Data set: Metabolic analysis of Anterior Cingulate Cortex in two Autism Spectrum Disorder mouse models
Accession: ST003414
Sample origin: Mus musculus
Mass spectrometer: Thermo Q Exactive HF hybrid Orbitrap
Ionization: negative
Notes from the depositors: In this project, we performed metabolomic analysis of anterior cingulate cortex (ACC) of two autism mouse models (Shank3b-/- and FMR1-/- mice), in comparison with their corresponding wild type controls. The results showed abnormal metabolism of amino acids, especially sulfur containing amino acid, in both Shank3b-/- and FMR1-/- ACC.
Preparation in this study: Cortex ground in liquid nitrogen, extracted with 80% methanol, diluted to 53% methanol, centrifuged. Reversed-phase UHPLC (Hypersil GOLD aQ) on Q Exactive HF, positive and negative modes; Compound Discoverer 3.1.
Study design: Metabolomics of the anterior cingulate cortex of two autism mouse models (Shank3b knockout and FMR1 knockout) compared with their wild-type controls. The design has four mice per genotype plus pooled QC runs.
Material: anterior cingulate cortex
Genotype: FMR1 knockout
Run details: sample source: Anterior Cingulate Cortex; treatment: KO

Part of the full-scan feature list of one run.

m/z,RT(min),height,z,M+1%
138.020,9.10,6.4e5,-,-
235.906,9.10,1.5e5,-,-
1153.919,9.11,1.0e5,-,-
235.988,9.11,1.1e5,-,-
115.944,9.12,2.3e5,-,-
236.042,9.12,1.6e5,-,-
116.953,9.12,1.5e5,-,-
235.988,9.13,1.2e5,-,-
115.916,9.15,1.1e5,-,-
214.145,9.15,4.3e5,1,15
1335.611,9.15,1.9e5,-,-
462.193,9.15,1.4e5,-,-
236.036,9.16,1.1e5,-,-
115.899,9.16,2.4e5,-,-
1334.861,9.16,2.2e5,-,-
235.038,9.16,1.2e5,-,-
1334.610,9.17,2.0e5,-,-
1335.363,9.17,1.6e5,-,-
888.067,9.17,1.3e5,1,44
888.400,9.18,1.3e5,1,36
1335.112,9.18,2.2e5,-,-
249.023,9.19,1.4e5,-,-
115.943,9.20,2.4e5,-,-
116.907,9.22,1.7e5,-,-
115.916,9.22,1.1e5,-,-
115.924,9.23,1.6e5,-,-
236.039,9.24,1.7e5,-,-
115.944,9.25,2.4e5,-,-
235.988,9.26,1.1e5,-,-
115.945,9.29,1.7e5,-,-
236.043,9.29,1.2e5,-,-
115.916,9.29,1.1e5,-,-
115.927,9.30,1.3e5,-,-
235.040,9.32,1.6e5,-,-
977.998,9.32,1.3e5,2,92
986.826,9.33,2.4e5,3,149
115.924,9.33,1.6e5,-,-
384.939,9.33,1.6e5,-,-
235.988,9.34,1.2e5,-,-
144.046,9.35,4.2e5,1,10
363.106,9.35,1.2e5,-,-
115.916,9.35,1.1e5,-,-
1182.849,9.36,3.2e5,2,75
1183.600,9.36,1.7e5,-,-
949.145,9.36,1.1e5,3,122
1182.598,9.37,2.8e5,2,114
115.924,9.37,1.6e5,-,-
1182.348,9.38,1.1e5,-,-
115.899,9.38,2.4e5,-,-
116.907,9.38,1.5e5,-,-
235.911,9.38,1.4e5,-,-
235.042,9.40,1.3e5,-,-
115.943,9.40,2.0e5,-,-
116.951,9.40,1.5e5,-,-
235.039,9.41,1.3e5,-,-
236.036,9.41,1.3e5,-,-
115.923,9.43,1.9e5,-,-
116.931,9.43,1.6e5,-,-
235.912,9.44,1.1e5,-,-
1232.377,9.44,2.3e5,-,-
159.103,9.44,1.6e5,-,-
1233.880,9.44,1.5e5,-,-
116.933,9.45,1.0e5,-,-
1232.627,9.46,5.7e5,2,114
1233.379,9.46,4.9e5,-,-
1232.878,9.46,6.9e5,-,-
115.944,9.46,2.5e5,-,-
115.925,9.46,1.4e5,-,-
283.258,9.46,1.1e5,-,-
236.040,9.47,1.6e5,-,-
235.963,9.48,1.2e5,-,-
116.952,9.50,1.7e5,-,-
115.945,9.54,1.8e5,-,-
236.043,9.54,1.3e5,-,-
115.943,9.54,2.4e5,-,-
691.785,9.55,1.3e5,3,77
235.906,9.55,1.3e5,-,-
1038.181,9.56,1.4e5,2,96
115.916,9.56,1.3e5,-,-
1384.243,9.56,1.1e5,3,202
1038.432,9.57,1.4e5,2,88
1403.883,9.57,1.1e5,-,-
1404.216,9.57,1.1e5,1,33
115.898,9.58,2.4e5,-,-
115.923,9.58,2.3e5,-,-
316.780,9.58,1.3e5,-,-
115.899,9.60,2.3e5,-,-
116.905,9.60,1.8e5,-,-
235.912,9.61,1.2e5,-,-
1134.052,9.62,1.9e5,-,-
790.521,9.62,1.6e5,-,-
1133.801,9.62,1.5e5,1,43
236.042,9.62,1.4e5,-,-
115.943,9.62,2.4e5,-,-
763.122,9.63,1.2e5,-,-
737.852,9.63,1.0e5,-,-
962.678,9.63,2.9e5,-,-
851.677,9.63,2.0e5,-,-
763.331,9.63,1.3e5,-,-
790.698,9.64,1.9e5,-,-
